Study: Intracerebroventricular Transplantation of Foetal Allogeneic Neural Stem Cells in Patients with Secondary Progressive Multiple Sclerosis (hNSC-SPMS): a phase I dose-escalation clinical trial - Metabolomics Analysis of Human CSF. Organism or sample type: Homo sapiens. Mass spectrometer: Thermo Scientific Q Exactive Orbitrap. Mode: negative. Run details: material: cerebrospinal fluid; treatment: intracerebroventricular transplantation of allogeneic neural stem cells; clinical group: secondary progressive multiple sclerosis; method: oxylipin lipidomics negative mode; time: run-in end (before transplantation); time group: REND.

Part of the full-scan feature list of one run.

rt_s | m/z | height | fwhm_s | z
41 | 332.7507 | 9.0e5 | 4 | -
41 | 282.7778 | 8.5e5 | 4 | -
41 | 458.6968 | 6.7e5 | 5 | -
41 | 682.4982 | 6.7e5 | 5 | -
41 | 589.5706 | 5.4e5 | 6 | -
41 | 645.1305 | 5.4e5 | 11 | 1
41 | 500.0902 | 4.6e5 | 11 | -
41 | 636.5212 | 4.2e5 | 5 | -
41 | 552.7691 | 3.5e5 | 5 | -
41 | 793.4248 | 3.5e5 | 4 | -
41 | 275.0539 | 3.3e5 | 8 | -
41 | 444.6737 | 7.3e6 | 5 | -
41 | 502.6324 | 7.0e6 | 5 | -
41 | 386.7152 | 3.9e6 | 5 | -
41 | 384.7181 | 3.9e6 | 5 | -
41 | 506.6263 | 2.6e6 | 5 | -
41 | 440.6796 | 2.6e6 | 5 | -
41 | 497.0928 | 2.4e6 | 11 | -
41 | 676.5085 | 2.0e6 | 5 | -
41 | 556.5969 | 1.8e6 | 5 | -
41 | 448.6679 | 1.8e6 | 5 | -
41 | 382.7211 | 1.7e6 | 5 | -
41 | 284.7748 | 1.3e6 | 4 | -
41 | 738.4606 | 7.5e5 | 6 | 1
41 | 516.6092 | 7.1e5 | 4 | -
41 | 520.6034 | 6.9e5 | 4 | -
41 | 648.5269 | 6.2e5 | 5 | -
41 | 462.6451 | 5.7e5 | 4 | -
41 | 450.6651 | 4.9e5 | 5 | -
41 | 139.9205 | 4.3e5 | 4 | -
41 | 737.4625 | 4.2e5 | 5 | -
41 | 692.4823 | 3.9e5 | 4 | -
41 | 156.8766 | 3.8e5 | 5 | -
41 | 470.6757 | 3.8e5 | 5 | -
41 | 654.5408 | 3.4e5 | 4 | -
41 | 696.4763 | 3.1e5 | 4 | -
41 | 270.7979 | 3.0e7 | 5 | -
41 | 210.8417 | 1.1e7 | 5 | -
41 | 152.8825 | 1.1e7 | 5 | -
41 | 150.8855 | 1.0e7 | 5 | -
41 | 272.7950 | 9.7e6 | 5 | -
41 | 326.7595 | 9.6e6 | 5 | -
41 | 208.8447 | 8.5e6 | 5 | -
41 | 442.6767 | 6.6e6 | 5 | -
41 | 212.8388 | 5.5e6 | 5 | -
41 | 504.6295 | 5.3e6 | 5 | -
41 | 324.7624 | 4.8e6 | 5 | -
41 | 446.6708 | 4.5e6 | 5 | -
41 | 130.8880 | 3.8e6 | 4 | 1
41 | 154.8796 | 3.3e6 | 5 | -
41 | 128.8909 | 3.0e6 | 4 | 1
41 | 388.7123 | 2.0e6 | 5 | -
41 | 498.6384 | 1.9e6 | 5 | -
41 | 622.5437 | 1.7e6 | 5 | 1
41 | 148.9789 | 1.5e6 | 6 | -
41 | 790.4290 | 1.4e6 | 5 | -
41 | 576.5651 | 1.2e6 | 5 | -
41 | 146.9694 | 9.3e5 | 4 | 1
41 | 574.5680 | 8.2e5 | 4 | -
41 | 460.6478 | 8.2e5 | 4 | -
41 | 390.7093 | 6.9e5 | 4 | -
41 | 649.5263 | 6.0e5 | 5 | -
41 | 614.5557 | 4.8e5 | 4 | -
41 | 650.5242 | 4.7e5 | 5 | -
41 | 568.5795 | 4.4e5 | 5 | -
41 | 634.5241 | 4.3e5 | 4 | -
41 | 342.7334 | 4.3e5 | 4 | -
41 | 262.9003 | 4.0e5 | 5 | -
41 | 204.9410 | 3.8e5 | 5 | -
41 | 344.7306 | 3.7e5 | 4 | -
41 | 264.8974 | 3.6e5 | 5 | -
41 | 400.6921 | 3.5e5 | 4 | -
41 | 651.5228 | 3.3e5 | 5 | 1
41 | 628.5364 | 3.1e5 | 5 | 1
42 | 215.0322 | 3.5e7 | 7 | 1
42 | 560.5910 | 8.5e6 | 5 | 1
42 | 500.6355 | 5.6e6 | 5 | 1
42 | 564.5851 | 3.7e6 | 5 | -
42 | 796.4199 | 3.4e6 | 5 | -
42 | 792.4260 | 3.2e6 | 5 | -
42 | 618.5497 | 2.9e6 | 5 | 1
42 | 175.0239 | 2.8e6 | 4 | 1
42 | 678.5055 | 2.2e6 | 5 | 1
42 | 616.5527 | 1.8e6 | 5 | 1
42 | 798.4165 | 1.8e6 | 5 | -
42 | 192.9877 | 1.5e6 | 5 | -
42 | 199.0372 | 1.2e6 | 6 | -
42 | 322.8559 | 1.1e6 | 5 | -
42 | 182.9462 | 1.0e6 | 3 | 1
42 | 674.5114 | 9.3e5 | 4 | 1
42 | 320.8588 | 9.1e5 | 5 | -
42 | 508.6237 | 8.4e5 | 5 | -
42 | 734.4673 | 7.8e5 | 6 | 1
42 | 458.6509 | 7.2e5 | 5 | -
42 | 647.5294 | 6.4e5 | 5 | -
42 | 590.5687 | 5.9e5 | 5 | -
42 | 194.9848 | 5.2e5 | 4 | -
42 | 765.4437 | 4.9e5 | 5 | 1
42 | 788.4321 | 4.3e5 | 5 | -
42 | 588.5716 | 4.0e5 | 4 | -
42 | 592.5658 | 3.9e5 | 4 | 1
42 | 626.5389 | 3.9e5 | 4 | -
42 | 764.4438 | 3.6e5 | 5 | -
42 | 646.5286 | 3.5e5 | 4 | -
42 | 378.8174 | 3.5e5 | 5 | -
42 | 382.8116 | 3.5e5 | 5 | -
42 | 795.4214 | 3.3e5 | 6 | -
42 | 288.7691 | 3.2e5 | 4 | -
42 | 684.4948 | 3.1e5 | 4 | 1
42 | 146.9819 | 4.3e6 | 6 | -
42 | 167.0201 | 1.3e6 | 8 | -
42 | 736.4642 | 1.0e6 | 6 | -
42 | 129.0181 | 6.3e5 | 10 | -
42 | 591.5676 | 5.8e5 | 4 | -
42 | 380.8144 | 4.9e5 | 5 | -
42 | 694.4793 | 4.3e5 | 4 | -
42 | 677.5071 | 4.1e5 | 5 | -
42 | 135.0287 | 3.2e6 | 10 | 1
42 | 106.0397 | 1.1e6 | 3 | -
42 | 226.9960 | 1.0e6 | 7 | -
42 | 189.0397 | 6.5e5 | 5 | -
42 | 128.0340 | 5.9e5 | 6 | -
42 | 201.0379 | 4.1e5 | 3 | -
43 | 142.9974 | 5.3e5 | 4 | -
43 | 243.0619 | 3.1e5 | 10 | -
43 | 269.0878 | 1.4e6 | 4 | 1
43 | 113.0230 | 5.4e5 | 4 | -
43 | 103.0386 | 4.9e5 | 4 | -
43 | 119.0336 | 4.6e5 | 7 | -
43 | 173.0082 | 4.4e5 | 6 | -
43 | 209.0661 | 3.5e5 | 5 | -
43 | 101.0230 | 3.9e5 | 4 | -
44 | 117.0544 | 1.0e6 | 4 | -
44 | 161.0445 | 8.3e5 | 6 | -
44 | 143.0338 | 3.2e5 | 5 | -
44 | 145.0607 | 2.4e6 | 9 | -
44 | 127.0500 | 3.6e5 | 10 | -
45 | 303.9209 | 7.6e5 | 2 | -
45 | 305.9180 | 4.6e5 | 2 | -
46 | 228.9930 | 3.2e5 | 7 | -
46 | 195.0503 | 3.4e5 | 12 | -
47 | 153.8675 | 2.1e6 | 3 | -
47 | 155.8645 | 1.4e6 | 3 | -
47 | 135.8936 | 3.2e5 | 4 | -
47 | 134.8934 | 2.8e6 | 4 | -
47 | 174.8386 | 1.5e6 | 3 | -
47 | 136.8904 | 8.2e5 | 4 | -
47 | 146.8656 | 5.2e5 | 5 | -
47 | 176.8357 | 5.0e5 | 3 | -
47 | 198.0973 | 3.5e5 | 2 | -
47 | 197.8072 | 4.9e7 | 4 | 1
47 | 195.8103 | 4.0e7 | 4 | 1
47 | 201.8013 | 5.2e6 | 4 | 1
47 | 193.8149 | 2.4e6 | 4 | -
47 | 172.8415 | 1.5e6 | 3 | -
47 | 308.0987 | 4.9e5 | 6 | -
47 | 158.8457 | 3.5e5 | 5 | -
47 | 197.5154 | 3.3e5 | 3 | -
48 | 160.8410 | 5.4e6 | 5 | -
48 | 162.8381 | 5.0e6 | 5 | 1
48 | 116.9272 | 1.8e6 | 6 | -
48 | 144.8685 | 4.5e5 | 5 | -
48 | 165.8364 | 9.0e5 | 7 | -
48 | 281.9049 | 4.5e5 | 5 | -
49 | 315.8845 | 5.2e5 | 5 | 1
49 | 235.9179 | 3.1e5 | 10 | -
49 | 279.9080 | 1.3e6 | 9 | -
49 | 179.8410 | 3.6e5 | 5 | -
50 | 207.8362 | 4.2e5 | 3 | -
50 | 205.8391 | 4.2e5 | 4 | -
50 | 125.8720 | 1.1e6 | 5 | -
50 | 127.8690 | 7.4e5 | 5 | -
50 | 177.8439 | 3.7e5 | 6 | -
52 | 191.0192 | 2.7e6 | 5 | -
52 | 201.0377 | 2.6e6 | 2 | 1
52 | 128.0342 | 9.1e5 | 2 | -
52 | 231.9675 | 7.8e5 | 2 | -
52 | 382.1009 | 6.3e5 | 2 | 1
52 | 285.0732 | 6.2e5 | 2 | 1
52 | 355.9453 | 5.7e5 | 3 | 1
52 | 303.0838 | 5.6e5 | 2 | 1
52 | 189.0400 | 4.3e5 | 2 | -
52 | 213.8890 | 4.1e5 | 2 | -
52 | 325.0657 | 3.3e5 | 2 | -
52 | 365.1358 | 3.2e5 | 2 | -
52 | 215.8863 | 3.2e5 | 4 | -
53 | 146.9821 | 1.8e6 | 3 | 1
53 | 103.0388 | 1.4e6 | 3 | 1
53 | 164.0710 | 7.0e5 | 2 | 1
53 | 215.0535 | 6.1e5 | 2 | -
53 | 203.0823 | 4.0e5 | 2 | -
53 | 270.9607 | 3.5e5 | 4 | -
53 | 157.0110 | 5.0e5 | 8 | -
54 | 117.0545 | 9.3e5 | 6 | -
55 | 115.0389 | 6.5e5 | 4 | 1
55 | 106.0398 | 1.4e6 | 65 | -
56 | 109.0395 | 5.5e5 | 68 | 1
60 | 289.9371 | 6.0e5 | 49 | 1
65 | 117.0545 | 1.5e6 | 4 | 1
74 | 129.0546 | 6.0e5 | 13 | 1
82 | 113.0708 | 3.5e5 | 150 | -
111 | 130.0400 | 3.1e5 | 70 | -
111 | 120.0555 | 3.7e5 | 69 | -
113 | 178.0979 | 5.1e5 | 65 | -
114 | 116.9273 | 2.5e6 | 150 | -
129 | 384.0007 | 1.5e6 | 3 | 1
129 | 409.9795 | 6.9e5 | 4 | 1
130 | 309.9636 | 5.2e5 | 6 | -
134 | 138.0185 | 3.9e5 | 3 | 1
134 | 214.1445 | 3.6e5 | 3 | 1
135 | 112.9843 | 4.6e5 | 212 | -
135 | 223.0280 | 2.2e7 | 3 | -
135 | 224.0272 | 2.8e6 | 3 | 1
135 | 225.0249 | 2.3e6 | 3 | 1
135 | 241.0388 | 1.3e6 | 3 | -
135 | 225.0073 | 1.2e6 | 3 | -
139 | 261.0984 | 7.4e6 | 3 | 1
139 | 307.1041 | 1.1e6 | 3 | 1
140 | 299.0266 | 4.5e5 | 4 | -
144 | 421.1870 | 1.7e6 | 5 | 1
145 | 223.0279 | 2.3e7 | 3 | -
145 | 224.0272 | 3.0e6 | 3 | 1
145 | 225.0249 | 2.3e6 | 3 | 1
145 | 225.0073 | 1.4e6 | 3 | -
145 | 241.0387 | 1.2e6 | 3 | 1
145 | 535.9967 | 3.3e5 | 2 | 1
146 | 299.0265 | 6.5e5 | 3 | -
150 | 228.1602 | 5.1e5 | 3 | 1
151 | 299.0266 | 5.2e5 | 3 | -
155 | 115.9194 | 3.3e5 | 90 | -
159 | 241.0388 | 1.5e6 | 2 | -
159 | 150.9878 | 4.8e5 | 2 | -
168 | 242.1759 | 2.6e6 | 3 | 1
171 | 299.0265 | 6.3e5 | 3 | -
182 | 301.0058 | 3.9e5 | 3 | -
182 | 213.1492 | 3.8e5 | 8 | 1
186 | 297.0472 | 2.8e6 | 2 | -
186 | 298.0465 | 5.4e5 | 2 | -
186 | 299.0439 | 3.8e5 | 2 | -
192 | 223.1336 | 4.8e5 | 3 | 1
196 | 373.0452 | 3.8e5 | 6 | 1
196 | 299.0266 | 3.5e5 | 7 | -
197 | 297.0471 | 1.5e7 | 3 | 1
197 | 315.0579 | 1.1e6 | 3 | -
197 | 351.0344 | 5.9e5 | 3 | 1
197 | 291.0160 | 4.9e5 | 3 | -
197 | 317.0369 | 1.0e7 | 3 | 1
197 | 363.0425 | 3.0e6 | 3 | 1
197 | 353.0138 | 8.6e5 | 2 | 1
197 | 226.9865 | 5.0e5 | 3 | -
197 | 244.9972 | 3.9e5 | 3 | -
202 | 383.9819 | 4.6e5 | 3 | -
203 | 223.3760 | 1.9e6 | 3 | -
203 | 462.1168 | 1.0e6 | 213 | -
203 | 222.6820 | 1.9e6 | 3 | -
203 | 223.3720 | 6.2e5 | 3 | -
203 | 338.9843 | 4.4e5 | 5 | -
203 | 373.0449 | 4.3e5 | 3 | 1
204 | 223.0277 | 5.8e8 | 3 | -
204 | 239.0591 | 2.9e8 | 3 | -
204 | 224.0276 | 8.2e7 | 3 | 1
204 | 240.0586 | 3.9e7 | 3 | 1
204 | 241.0562 | 3.0e7 | 3 | 1
204 | 532.0376 | 1.6e6 | 4 | 1
204 | 222.6780 | 1.1e6 | 2 | 1
204 | 285.0648 | 9.0e5 | 3 | -
204 | 239.4458 | 8.2e5 | 3 | -
204 | 463.1132 | 7.9e5 | 194 | -
204 | 483.9979 | 7.4e5 | 5 | 1
204 | 341.9826 | 6.5e5 | 5 | 1
204 | 238.6711 | 5.4e5 | 2 | -
204 | 315.0578 | 4.9e5 | 3 | -
204 | 299.0265 | 4.7e5 | 3 | -
204 | 275.0362 | 3.6e5 | 4 | -
204 | 225.0248 | 6.0e7 | 3 | 1
204 | 297.0469 | 1.2e7 | 2 | -
204 | 149.0081 | 2.3e6 | 4 | 1
204 | 298.0460 | 2.1e6 | 2 | 1
204 | 299.0435 | 1.6e6 | 3 | 1
204 | 283.0856 | 8.8e5 | 3 | -
204 | 238.6769 | 4.4e5 | 3 | -
204 | 189.0074 | 4.3e5 | 85 | -
204 | 461.1162 | 2.9e6 | 213 | -
204 | 206.9960 | 3.3e5 | 3 | -
205 | 329.0294 | 3.8e5 | 5 | -
205 | 534.0352 | 3.6e5 | 4 | -
205 | 174.9553 | 1.1e6 | 146 | -
206 | 116.9272 | 1.6e6 | 42 | -
215 | 447.1342 | 1.6e6 | 2 | 1
215 | 227.0039 | 3.3e5 | 4 | -
215 | 225.0072 | 3.4e6 | 4 | -
215 | 226.0063 | 4.5e5 | 4 | 1
218 | 373.0451 | 3.5e5 | 3 | 1
219 | 285.0651 | 4.7e5 | 3 | -
219 | 195.1384 | 3.8e5 | 2 | 1
222 | 511.2336 | 4.5e5 | 6 | 1
224 | 459.2025 | 1.1e7 | 2 | 1
224 | 331.0527 | 2.7e6 | 2 | 1
224 | 299.0264 | 1.9e6 | 2 | -
224 | 449.1737 | 1.4e6 | 2 | 1
224 | 377.0581 | 4.7e5 | 2 | 1
224 | 300.0255 | 3.6e5 | 2 | -
224 | 225.0072 | 4.6e6 | 4 | -
224 | 226.0064 | 6.0e5 | 4 | 1
224 | 227.0040 | 4.6e5 | 4 | -
225 | 293.1760 | 7.8e5 | 2 | 1
228 | 395.2438 | 6.1e5 | 2 | 1
230 | 371.0659 | 1.9e6 | 2 | 1
231 | 285.0652 | 1.1e7 | 2 | -
231 | 167.0192 | 2.1e6 | 2 | 1
231 | 286.0649 | 1.7e6 | 2 | 1
231 | 287.0620 | 1.1e6 | 2 | -
231 | 255.1964 | 5.4e5 | 3 | 1
231 | 194.0816 | 8.4e5 | 3 | 1
232 | 315.0579 | 1.4e6 | 3 | -
235 | 301.0057 | 1.1e6 | 2 | -
235 | 373.0453 | 4.7e5 | 3 | 1
235 | 371.0659 | 8.9e6 | 3 | 1
235 | 297.0472 | 3.0e6 | 3 | -
235 | 425.0534 | 5.5e5 | 3 | 1
235 | 298.0463 | 5.5e5 | 3 | -
236 | 389.0766 | 6.4e5 | 3 | 1
236 | 299.0265 | 4.7e6 | 2 | -
236 | 300.0257 | 9.4e5 | 2 | -
236 | 301.0231 | 6.1e5 | 2 | -
236 | 431.0327 | 3.0e5 | 3 | 1
238 | 345.0319 | 1.8e6 | 2 | 1
241 | 299.0266 | 1.7e6 | 2 | -
241 | 447.0640 | 3.7e5 | 2 | 1
241 | 300.0253 | 3.3e5 | 2 | -
242 | 313.0784 | 8.3e7 | 2 | 1
242 | 297.0470 | 4.5e7 | 2 | 1
242 | 135.0470 | 7.1e6 | 2 | 1
242 | 137.0263 | 1.9e6 | 2 | 1
242 | 316.0742 | 1.6e6 | 2 | 1
242 | 315.0585 | 1.2e6 | 3 | -
242 | 300.0426 | 8.0e5 | 2 | 1
242 | 349.0551 | 5.9e5 | 2 | 1
242 | 317.0715 | 5.2e5 | 2 | 1
242 | 359.0839 | 4.8e5 | 2 | 1
242 | 136.0466 | 3.6e5 | 2 | 1
242 | 301.0409 | 3.0e5 | 2 | -
246 | 233.1544 | 9.1e5 | 2 | 1
246 | 299.0265 | 2.2e6 | 4 | -
247 | 300.0256 | 4.0e5 | 4 | -
249 | 257.1757 | 1.1e6 | 2 | 1
249 | 325.1633 | 3.7e5 | 2 | 1
250 | 377.0037 | 2.1e6 | 2 | 1
250 | 449.0433 | 8.9e5 | 2 | 1
250 | 444.9912 | 3.1e5 | 2 | 1
251 | 307.1586 | 4.7e5 | 2 | 1
253 | 299.0264 | 2.7e6 | 3 | -
253 | 300.0256 | 5.0e5 | 2 | -
253 | 301.0231 | 3.3e5 | 3 | -
254 | 223.0278 | 2.3e7 | 3 | -
254 | 224.0272 | 3.3e6 | 3 | 1
254 | 225.0249 | 2.5e6 | 3 | 1
254 | 265.1478 | 2.1e6 | 3 | 1
255 | 315.2539 | 1.5e6 | 2 | 1
257 | 373.0452 | 3.7e6 | 2 | 1
257 | 419.0508 | 3.5e5 | 2 | 1
258 | 297.1529 | 1.4e6 | 7 | 1
258 | 431.0326 | 7.6e5 | 2 | 1
260 | 299.0264 | 1.8e6 | 6 | -
260 | 300.0254 | 3.2e5 | 7 | -
260 | 313.0785 | 2.8e7 | 3 | 1
260 | 359.0839 | 5.1e6 | 2 | 1
260 | 316.0743 | 5.1e5 | 3 | 1
260 | 349.0552 | 4.7e5 | 3 | 1
260 | 241.0387 | 4.5e5 | 6 | -
260 | 391.0194 | 4.5e5 | 3 | 1
261 | 419.3015 | 1.0e6 | 2 | 1
262 | 417.2856 | 8.0e5 | 2 | 1
264 | 209.0664 | 1.1e7 | 3 | 1
264 | 164.8178 | 2.8e6 | 2 | 1
264 | 167.0191 | 1.9e6 | 3 | 1
264 | 210.0659 | 9.4e5 | 3 | 1
264 | 135.0470 | 7.5e5 | 2 | 1
264 | 150.9877 | 6.6e5 | 3 | -
264 | 207.0871 | 4.6e5 | 3 | -
264 | 165.0397 | 3.9e8 | 3 | 1
264 | 149.0083 | 2.2e8 | 3 | 1
264 | 166.0394 | 3.9e7 | 2 | 1
264 | 150.0080 | 2.2e7 | 3 | 1
264 | 373.0450 | 4.2e6 | 8 | 1
264 | 165.2604 | 2.8e6 | 2 | 1
264 | 387.0971 | 2.2e6 | 2 | 1
264 | 433.1024 | 1.2e6 | 3 | 1
264 | 419.0505 | 1.1e6 | 2 | 1
264 | 211.0456 | 8.1e5 | 3 | -
264 | 169.0336 | 4.6e5 | 3 | -
264 | 118.9611 | 3.9e5 | 3 | -
264 | 133.9847 | 3.5e5 | 2 | -
264 | 137.0262 | 3.4e5 | 2 | -
264 | 423.0738 | 2.1e6 | 3 | 1
264 | 164.8203 | 1.6e6 | 2 | -
264 | 371.0656 | 9.7e5 | 2 | 1
264 | 357.0136 | 3.1e5 | 2 | 1
265 | 165.2632 | 8.2e5 | 2 | -
265 | 309.1740 | 3.7e5 | 3 | -
